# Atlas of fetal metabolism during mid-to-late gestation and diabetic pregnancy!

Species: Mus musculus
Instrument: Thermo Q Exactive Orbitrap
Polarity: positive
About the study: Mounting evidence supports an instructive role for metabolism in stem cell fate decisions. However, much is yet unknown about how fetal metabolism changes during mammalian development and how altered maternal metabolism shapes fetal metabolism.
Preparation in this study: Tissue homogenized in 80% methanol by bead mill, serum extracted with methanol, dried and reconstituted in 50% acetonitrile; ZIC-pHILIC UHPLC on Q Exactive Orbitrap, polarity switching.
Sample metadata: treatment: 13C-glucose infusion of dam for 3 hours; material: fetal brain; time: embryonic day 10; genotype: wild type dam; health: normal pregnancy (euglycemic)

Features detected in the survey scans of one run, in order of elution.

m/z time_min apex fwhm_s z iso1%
205.1181 9.42 8.2e3 24 - -
162.0395 9.42 7.6e3 24 - -
584.0879 9.48 1.5e5 20 1 56
226.0554 9.48 1.5e5 24 - -
186.0160 9.48 6.5e4 20 - -
590.1079 9.48 6.3e4 20 1 32
291.1293 9.48 5.9e4 20 - -
586.0944 9.48 5.8e4 20 - -
104.0800 9.48 5.5e4 20 - -
278.9093 9.48 4.9e4 54 - -
104.1109 9.48 3.5e4 20 - -
104.1102 9.48 3.4e4 34 - -
589.1046 9.48 2.8e4 20 - -
665.0376 9.48 2.7e4 20 1 46
589.0432 9.48 2.4e4 17 - -
231.0107 9.48 2.3e4 30 - -
273.9538 9.48 2.2e4 34 - -
502.9853 9.48 1.9e4 24 - -
428.0783 9.48 1.5e4 13 - -
207.9982 9.48 1.2e4 13 - -
671.0577 9.48 1.0e4 14 - -
73.0652 9.48 8.0e3 233 - -
189.1230 9.48 6.8e3 24 - -
405.0086 9.53 8.2e4 20 1 24
587.0978 9.53 5.4e4 20 1 58
143.1178 9.53 1.3e4 20 - -
408.0185 9.53 1.1e4 13 - -
422.0352 9.59 9.7e4 24 1 26
257.1522 9.59 3.8e4 20 - -
104.1194 9.59 3.0e4 30 - -
212.1149 9.59 2.8e4 82 - -
823.9019 9.59 2.7e4 24 1 39
348.0693 9.59 1.7e4 24 - -
289.1137 9.59 1.5e4 34 - -
921.8781 9.59 1.2e4 17 - -
617.1784 9.59 9.3e3 134 - -
103.0870 9.59 6.8e3 159 - -
570.9980 9.64 2.0e5 27 1 33
175.1440 9.64 1.8e5 20 1 8
511.0123 9.64 8.2e4 24 1 48
364.0645 9.64 8.1e4 17 1 25
529.9845 9.64 7.6e4 27 1 21
725.9245 9.64 7.2e4 27 1 29
529.9697 9.64 7.0e4 27 1 37
525.0287 9.64 6.6e4 24 1 24
605.9790 9.64 6.0e4 24 1 22
265.1114 9.64 5.1e4 30 - -
513.0188 9.64 5.0e4 20 1 26
427.0944 9.64 3.8e4 17 - -
546.9981 9.64 2.3e4 27 - -
183.0398 9.64 2.0e4 24 - -
747.9068 9.64 2.0e4 27 - -
538.0825 9.64 1.6e4 17 - -
327.5960 9.64 1.6e4 13 - -
425.0452 9.64 1.5e4 24 - -
303.0467 9.64 1.3e4 30 - -
208.0925 9.64 1.2e4 13 - -
104.0993 9.64 1.1e4 51 - -
214.9707 9.64 1.1e4 62 - -
647.9345 9.64 1.0e4 23 - -
741.9014 9.64 9.8e3 17 - -
943.8610 9.64 9.8e3 20 - -
220.1818 9.64 8.9e3 403 - -
576.0134 9.64 8.7e3 20 - -
173.1170 9.64 8.5e3 57 - -
839.8779 9.64 8.0e3 13 - -
567.9691 9.64 7.4e3 13 - -
92.0710 9.64 7.3e3 55 - -
179.0572 9.70 2.3e5 20 - -
212.1765 9.70 1.5e5 99 1 6
199.0324 9.70 8.7e4 20 - -
180.0605 9.70 5.9e4 20 - -
159.0399 9.70 5.5e4 20 - -
280.1135 9.70 5.3e4 17 - -
627.9469 9.70 5.3e4 30 1 36
222.1082 9.70 4.8e4 17 - -
242.6415 9.70 3.6e4 24 - -
319.1129 9.70 2.8e4 17 - -
212.0494 9.70 2.1e4 30 - -
281.1170 9.70 2.0e4 17 - -
104.1122 9.70 1.6e4 34 - -
244.1174 9.70 1.6e4 148 - -
223.1113 9.70 1.5e4 17 - -
215.0064 9.70 1.5e4 17 - -
201.0395 9.70 1.5e4 14 - -
160.0433 9.70 1.5e4 13 - -
321.0575 9.70 1.4e4 27 - -
221.1489 9.70 1.2e4 17 - -
141.0909 9.70 1.0e4 460 - -
551.9527 9.70 9.0e3 23 - -
318.1542 9.70 7.3e3 27 - -
185.1171 9.70 7.2e3 145 - -
278.0631 9.76 1.2e5 17 1 25
212.1272 9.76 1.1e5 20 - -
261.0366 9.76 6.6e4 17 1 22
744.0814 9.76 4.7e4 20 1 29
284.0831 9.76 3.7e4 17 - -
225.0157 9.76 3.2e4 17 - -
200.0356 9.76 2.8e4 20 - -
243.0260 9.76 2.6e4 17 - -
212.0687 9.76 1.8e4 89 - -
264.0469 9.76 1.4e4 13 - -
372.5442 9.76 1.3e4 17 - -
104.0826 9.76 9.7e3 82 - -
218.1384 9.76 8.8e3 269 - -
187.0964 9.76 8.7e3 193 - -
333.0858 9.76 8.1e3 61 - -
213.1120 9.76 6.2e3 41 - -
375.1138 9.81 7.6e4 20 1 16
243.0738 9.81 6.4e4 30 - -
283.0184 9.81 5.5e4 20 1 31
281.0731 9.81 2.6e4 17 - -
267.0565 9.81 1.9e4 17 - -
289.0384 9.81 1.4e4 17 - -
649.9309 9.81 1.1e4 37 - -
156.0980 9.81 8.7e3 41 - -
286.2008 9.81 7.5e3 180 - -
370.2330 9.81 7.2e3 149 - -
276.1550 9.87 1.2e5 17 - -
304.1609 9.87 1.1e5 21 1 12
212.1788 9.87 7.7e4 10 - -
277.1025 9.87 6.7e4 17 - -
211.0350 9.87 2.5e4 21 - -
117.1024 9.87 2.1e4 27 - -
265.0557 9.87 1.2e4 31 - -
452.0119 9.87 7.0e3 21 - -
147.1127 9.92 1.6e5 24 - -
327.0792 9.92 1.1e5 17 1 10
408.1605 9.92 6.3e4 17 - -
350.1550 9.92 4.6e4 17 - -
343.0533 9.92 2.3e4 17 - -
478.8344 9.92 2.3e4 51 - -
336.1395 9.92 2.0e4 17 - -
203.1396 9.92 1.7e4 14 - -
189.1346 9.92 1.5e4 48 - -
212.1205 9.92 1.5e4 48 - -
452.8423 9.92 1.3e4 54 - -
416.8716 9.92 1.0e4 44 - -
210.0395 9.92 9.9e3 14 - -
298.1368 9.92 8.9e3 14 - -
333.0575 9.92 8.3e3 21 - -
156.0833 9.92 6.9e3 30 - -
99.0557 9.92 6.7e3 146 - -
156.0700 9.92 6.3e3 21 - -
404.0247 9.98 4.4e4 21 - -
436.8651 9.98 2.5e4 31 - -
380.8572 9.98 2.5e4 47 - -
373.9107 9.98 2.4e4 61 - -
158.9219 9.98 2.3e4 37 - -
379.9152 9.98 2.1e4 37 - -
146.0447 9.98 1.6e4 14 - -
256.8986 9.98 1.5e4 37 - -
275.9341 9.98 1.3e4 58 - -
187.0002 9.98 1.3e4 27 - -
410.0306 9.98 1.1e4 122 - -
330.0724 9.98 9.6e3 128 - -
104.0596 9.98 9.6e3 59 - -
145.0971 9.98 9.3e3 189 - -
208.9821 9.98 7.3e3 14 - -
290.0977 10.04 2.4e5 21 1 11
142.9480 10.04 1.2e5 44 - -
192.0501 10.04 9.8e4 17 - -
240.9246 10.04 7.9e4 61 - -
308.1080 10.04 4.8e4 24 - -
204.1473 10.04 3.7e4 24 - -
262.9065 10.04 2.7e4 37 - -
203.1406 10.04 2.2e4 21 - -
260.0101 10.04 2.0e4 102 - -
203.1601 10.04 1.7e4 17 - -
297.9160 10.04 1.7e4 34 - -
360.8829 10.04 1.1e4 28 - -
395.8924 10.04 9.4e3 21 - -
156.0559 10.04 9.0e3 31 - -
183.9746 10.04 8.8e3 31 - -
171.0887 10.04 8.0e3 48 - -
458.8467 10.04 7.5e3 14 - -
299.9492 10.04 6.7e3 14 - -
340.0801 10.09 4.3e4 17 - -
332.0531 10.09 3.3e4 96 - -
203.1833 10.09 3.1e4 48 - -
134.1175 10.09 2.3e4 24 - -
300.8911 10.09 1.8e4 41 - -
322.9648 10.09 1.1e4 34 - -
259.9567 10.09 9.4e3 31 - -
354.0353 10.09 7.5e3 24 - -
303.9201 10.09 7.1e3 17 - -
236.9946 10.09 6.3e3 31 - -
212.0907 10.16 1.8e5 31 - -
257.1530 10.16 6.8e4 38 - -
746.0972 10.16 3.8e4 17 1 28
395.0861 10.16 1.7e4 17 - -
203.0750 10.16 1.4e4 21 - -
311.1993 10.16 1.2e4 28 - -
537.0983 10.16 1.2e4 14 - -
177.9574 10.16 8.3e3 24 - -
213.1323 10.16 8.1e3 68 - -
277.9670 10.16 7.9e3 24 - -
236.1124 10.16 7.9e3 107 - -
170.1287 10.16 7.2e3 45 - -
232.1177 10.16 7.1e3 129 - -
